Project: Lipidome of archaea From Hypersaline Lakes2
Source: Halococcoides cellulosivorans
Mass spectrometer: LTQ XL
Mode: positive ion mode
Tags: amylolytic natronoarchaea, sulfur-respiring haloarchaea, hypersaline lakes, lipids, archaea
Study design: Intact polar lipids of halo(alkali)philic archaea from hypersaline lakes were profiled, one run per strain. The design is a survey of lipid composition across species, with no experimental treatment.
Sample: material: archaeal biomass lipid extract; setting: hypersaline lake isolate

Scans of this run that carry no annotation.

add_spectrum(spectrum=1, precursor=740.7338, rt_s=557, mz=[225.1938,493.3944,495.3633,511.5969,517.5006,529.5311,545.5920,563.5589,581.4879,669.7648,681.8004,682.6074,683.6411,687.7102,705.5281,721.5038,722.4874,723.6326], intensity=[0.119,0.075,0.054,0.072,0.067,0.071,0.060,0.137,0.177,0.064,0.070,0.114,0.060,0.324,0.517,0.085,0.066,1.000])

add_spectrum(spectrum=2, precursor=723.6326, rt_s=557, mz=[207.1309,373.3981,443.1295,493.2442,509.6797,511.5279,545.4388,549.5419,563.5085,567.6787,581.4908,631.5657,669.7810,687.7712,703.5595,704.5797,705.5949,721.7707], intensity=[0.029,0.032,0.041,0.059,0.036,0.073,0.031,0.040,0.101,0.056,0.069,0.034,0.031,0.333,0.094,0.033,1.000,0.049])

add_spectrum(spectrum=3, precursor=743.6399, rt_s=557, mz=[225.2117,493.4903,511.4982,517.5286,529.5228,563.4914,564.4631,581.5100,582.5329,683.6297,687.6774,688.7132,705.5681,706.6267,723.6494,724.5567,725.6025,741.6580], intensity=[0.148,0.080,0.074,0.072,0.113,0.143,0.073,0.208,0.099,0.093,0.249,0.141,0.428,0.297,1.000,0.510,0.118,0.066])

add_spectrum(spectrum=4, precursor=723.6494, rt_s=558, mz=[355.2738,379.3842,421.3769,493.5456,495.5124,512.5560,545.6612,563.5095,564.6520,581.5851,582.6325,647.6026,665.3318,669.6556,687.5629,688.6284,705.5989,706.6278], intensity=[0.030,0.033,0.041,0.049,0.030,0.041,0.032,0.167,0.063,0.115,0.061,0.035,0.033,0.071,0.324,0.214,1.000,0.618])

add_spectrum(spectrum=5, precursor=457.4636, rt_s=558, mz=[211.2214,229.2722,329.2084,343.2740,350.6529,357.2654,369.4071,396.1732,399.2702,411.4191,412.2842,421.4262,422.2485,437.4285,438.4361,439.3833,440.4510,455.2973], intensity=[0.070,0.245,0.141,0.079,0.089,0.097,0.070,0.070,0.082,0.056,0.084,0.142,0.057,0.404,0.280,1.000,0.134,0.361])

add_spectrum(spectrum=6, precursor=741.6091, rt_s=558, mz=[225.2685,493.5604,511.4468,517.4771,529.3886,545.5816,563.5225,581.4274,649.6718,669.6002,682.5860,683.4805,687.6345,705.6974,706.7268,723.6241,724.6790,739.4846], intensity=[0.149,0.077,0.097,0.093,0.115,0.089,0.137,0.202,0.068,0.072,0.103,0.122,0.277,0.526,0.127,1.000,0.202,0.183])

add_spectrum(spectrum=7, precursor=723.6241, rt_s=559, mz=[225.0899,373.3680,489.4856,493.5894,511.3648,531.5020,539.6833,545.5484,563.5359,567.5856,581.4942,632.5902,669.6620,687.6675,703.6549,704.6929,705.6105,706.6548], intensity=[0.045,0.065,0.029,0.034,0.065,0.041,0.032,0.066,0.113,0.043,0.103,0.033,0.048,0.319,0.040,0.088,1.000,0.167])

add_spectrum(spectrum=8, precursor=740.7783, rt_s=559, mz=[451.5405,493.5087,511.4955,517.5942,529.4313,545.6205,563.6060,581.4286,648.6512,649.7150,669.7499,682.5283,683.5585,687.7735,705.6099,721.6453,722.9197,723.7205], intensity=[0.061,0.063,0.065,0.081,0.099,0.067,0.157,0.239,0.057,0.070,0.075,0.138,0.074,0.251,0.560,0.099,0.133,1.000])

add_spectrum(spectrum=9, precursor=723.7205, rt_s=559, mz=[195.2166,225.2350,369.2538,373.4560,493.3800,495.5320,511.5486,539.6578,545.6118,549.4363,563.5955,567.4587,581.5980,669.7775,687.6583,703.6138,705.5752,721.6761], intensity=[0.029,0.040,0.029,0.033,0.039,0.044,0.079,0.036,0.030,0.032,0.117,0.039,0.089,0.037,0.398,0.117,1.000,0.055])

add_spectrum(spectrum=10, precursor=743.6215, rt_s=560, mz=[451.4634,493.4732,511.5091,513.5302,529.3954,545.5871,563.5826,581.4740,582.5709,683.3947,687.6536,688.6916,705.6735,706.6695,707.7646,723.5634,724.6821,725.7230], intensity=[0.069,0.079,0.088,0.060,0.117,0.061,0.139,0.217,0.097,0.088,0.349,0.177,0.535,0.274,0.068,1.000,0.627,0.138])

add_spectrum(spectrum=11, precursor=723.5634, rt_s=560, mz=[225.2576,411.4873,493.5739,495.5783,511.4718,512.7604,545.5224,563.5720,564.5154,581.5522,631.7389,665.6909,669.6663,687.5746,688.5858,705.6185,706.5902,707.7881], intensity=[0.083,0.034,0.038,0.048,0.123,0.033,0.045,0.121,0.044,0.099,0.042,0.039,0.055,0.331,0.149,1.000,0.427,0.033])

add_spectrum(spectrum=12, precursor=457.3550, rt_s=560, mz=[209.2001,211.1383,229.1983,337.3048,339.2456,351.3029,357.2921,395.3159,397.3665,398.7103,413.3206,419.3817,421.2950,437.2826,438.4561,439.4456,440.3947,455.5591], intensity=[0.078,0.078,0.190,0.074,0.075,0.096,0.172,0.144,0.098,0.123,0.104,0.097,0.284,0.540,0.499,1.000,0.265,0.589])

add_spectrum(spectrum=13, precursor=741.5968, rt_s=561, mz=[493.5162,511.4153,517.5093,529.5361,545.5366,563.5414,581.5082,648.5877,682.4556,683.5572,687.5865,688.6508,705.0009,705.6343,706.5952,723.7047,724.7014,739.5366], intensity=[0.070,0.108,0.084,0.108,0.068,0.141,0.212,0.065,0.087,0.112,0.274,0.072,0.064,0.458,0.095,1.000,0.240,0.154])

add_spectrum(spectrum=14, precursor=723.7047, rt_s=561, mz=[221.1294,225.1803,421.4889,489.4957,493.4810,511.5474,545.5385,549.6280,563.6025,567.4644,581.5800,631.6370,669.5637,687.6049,688.6733,703.8999,705.5861,706.7286], intensity=[0.045,0.035,0.027,0.031,0.047,0.051,0.055,0.069,0.132,0.031,0.092,0.028,0.058,0.327,0.079,0.053,1.000,0.196])

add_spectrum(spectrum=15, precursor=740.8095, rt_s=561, mz=[225.2831,493.5396,511.5811,517.3934,529.3913,545.5162,563.4850,581.4699,649.6490,669.7699,681.6758,682.6036,683.6119,687.8022,705.6181,721.4474,723.5748,724.7340], intensity=[0.135,0.065,0.057,0.092,0.067,0.061,0.129,0.201,0.071,0.059,0.064,0.110,0.069,0.214,0.442,0.101,1.000,0.060])

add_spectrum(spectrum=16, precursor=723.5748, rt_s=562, mz=[225.2482,491.4322,493.4795,511.4776,529.4262,539.5972,545.4976,549.6301,563.5718,567.5253,581.5490,631.5390,647.5189,669.6588,687.7197,703.5610,705.0449,705.6749], intensity=[0.034,0.044,0.087,0.083,0.041,0.048,0.044,0.073,0.104,0.048,0.094,0.046,0.046,0.039,0.365,0.113,0.127,1.000])

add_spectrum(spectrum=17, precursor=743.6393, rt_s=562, mz=[225.1991,511.5566,517.6055,529.5665,563.4545,581.5904,582.5522,669.6190,683.6305,687.6451,688.6796,705.5758,706.6114,707.6319,723.6451,724.5629,725.5910,741.6785], intensity=[0.160,0.077,0.082,0.093,0.111,0.196,0.111,0.059,0.084,0.239,0.157,0.439,0.245,0.078,1.000,0.536,0.115,0.063])

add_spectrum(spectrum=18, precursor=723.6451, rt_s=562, mz=[183.2144,207.2607,225.2563,493.4817,511.5166,512.4766,545.5408,563.5290,564.6013,567.3373,581.5568,669.7096,670.8023,687.6574,688.6155,705.6636,706.5675,707.6869], intensity=[0.037,0.035,0.052,0.034,0.073,0.062,0.054,0.139,0.035,0.046,0.093,0.055,0.037,0.284,0.089,1.000,0.480,0.048])

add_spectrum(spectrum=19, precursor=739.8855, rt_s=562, mz=[581.6812,624.5805,646.6337,648.5816,663.5632,664.5945,681.5530,682.6027,687.7036,703.6666,704.8240,705.6291,719.6437,720.7713,721.6356,722.5558,723.6966,737.5659], intensity=[0.146,0.106,0.086,0.081,0.107,0.094,0.182,0.238,0.189,0.108,0.080,0.294,0.086,0.142,0.501,0.228,1.000,0.113])

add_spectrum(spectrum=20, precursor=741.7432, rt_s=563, mz=[225.2658,511.5491,517.5562,529.5188,545.5151,563.6104,581.5559,649.5572,669.5723,682.5233,683.6552,687.5461,705.5410,706.6899,722.7394,723.6633,724.5782,739.5912], intensity=[0.148,0.084,0.069,0.099,0.094,0.128,0.232,0.073,0.076,0.116,0.104,0.288,0.482,0.142,0.072,1.000,0.273,0.122])

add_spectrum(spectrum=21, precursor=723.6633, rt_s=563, mz=[437.4386,493.5495,496.7336,511.4974,545.6147,549.3834,563.4311,567.4823,581.3918,629.8442,631.7311,647.6266,669.9039,687.6226,688.6964,703.5833,705.6147,706.6347], intensity=[0.024,0.028,0.024,0.113,0.028,0.049,0.085,0.047,0.071,0.037,0.024,0.035,0.028,0.350,0.068,0.048,1.000,0.123])

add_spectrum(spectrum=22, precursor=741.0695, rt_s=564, mz=[225.1850,495.5715,511.5038,513.5331,517.5162,529.4864,545.5128,563.5234,581.5515,682.5191,683.6447,687.5736,705.6194,721.5784,722.7364,723.6208,724.7455,739.4850], intensity=[0.113,0.049,0.077,0.053,0.088,0.092,0.081,0.120,0.183,0.082,0.086,0.287,0.507,0.071,0.079,1.000,0.087,0.111])

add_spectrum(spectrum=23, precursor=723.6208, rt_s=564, mz=[209.1192,443.3616,477.5401,511.4843,513.5560,539.6627,545.6458,549.6050,557.5545,563.5149,581.4373,583.6489,669.6935,687.6896,703.6904,705.6246,706.7028,721.7042], intensity=[0.037,0.040,0.038,0.141,0.039,0.039,0.069,0.050,0.048,0.231,0.185,0.057,0.083,0.539,0.060,1.000,0.153,0.063])

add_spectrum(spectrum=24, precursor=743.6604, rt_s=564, mz=[225.1857,493.4897,511.6010,529.4734,545.4894,563.4274,564.5046,581.4747,582.4728,669.7413,683.5143,687.7075,688.6959,705.6348,706.6380,723.5684,724.6041,725.6636], intensity=[0.166,0.068,0.073,0.110,0.081,0.138,0.081,0.221,0.094,0.069,0.083,0.265,0.120,0.452,0.311,1.000,0.608,0.126])

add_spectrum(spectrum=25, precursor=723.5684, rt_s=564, mz=[355.3079,493.5925,511.5205,539.4941,545.5392,549.6723,563.7267,564.7101,567.6700,581.5169,582.4194,669.5929,670.7769,687.5444,688.6902,705.5842,706.6105,707.6179], intensity=[0.028,0.031,0.077,0.037,0.047,0.069,0.112,0.030,0.034,0.097,0.028,0.050,0.030,0.392,0.154,1.000,0.417,0.072])

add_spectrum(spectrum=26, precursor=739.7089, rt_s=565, mz=[579.5750,646.6313,648.5723,663.5786,664.5643,680.7833,681.6481,682.5583,687.7919,703.6150,704.5957,705.6864,719.6039,720.7880,721.6279,722.5397,723.7224,737.6664], intensity=[0.168,0.149,0.150,0.118,0.196,0.222,0.343,0.410,0.243,0.184,0.147,0.418,0.117,0.244,0.787,0.316,1.000,0.147])

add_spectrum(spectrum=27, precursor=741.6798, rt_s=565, mz=[225.2427,493.4387,511.5274,517.5646,529.4772,545.5146,563.4426,581.5445,649.6842,682.6031,683.6003,687.5906,688.7371,705.5266,706.5485,723.5534,724.6491,739.5757], intensity=[0.147,0.075,0.082,0.077,0.104,0.073,0.145,0.193,0.059,0.074,0.077,0.282,0.074,0.498,0.122,1.000,0.243,0.096])

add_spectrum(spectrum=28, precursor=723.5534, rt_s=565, mz=[395.3242,409.4189,417.2849,493.4330,511.5577,512.4529,545.6029,549.3873,550.5858,563.5717,567.6330,581.4048,669.6979,687.7828,688.6395,703.6436,705.5288,706.7960], intensity=[0.022,0.021,0.021,0.020,0.035,0.020,0.047,0.021,0.024,0.093,0.059,0.092,0.036,0.281,0.071,0.021,1.000,0.222])

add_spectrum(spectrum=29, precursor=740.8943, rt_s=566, mz=[493.4268,511.4761,517.5976,529.3832,545.4840,549.3913,563.5776,581.5637,649.7009,669.6503,681.8077,682.5756,683.5604,687.6788,705.6064,721.5951,722.9678,723.5912], intensity=[0.066,0.118,0.080,0.124,0.090,0.069,0.120,0.223,0.076,0.078,0.069,0.102,0.106,0.307,0.567,0.091,0.144,1.000])

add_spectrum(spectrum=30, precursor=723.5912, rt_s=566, mz=[225.2763,463.5322,491.4588,509.4565,511.5657,513.5306,539.5673,549.6075,563.5798,581.5970,583.5806,665.4279,669.6694,685.7072,687.5855,703.6055,705.5709,721.5810], intensity=[0.030,0.030,0.026,0.031,0.124,0.059,0.053,0.058,0.129,0.100,0.026,0.050,0.088,0.041,0.323,0.101,1.000,0.060])
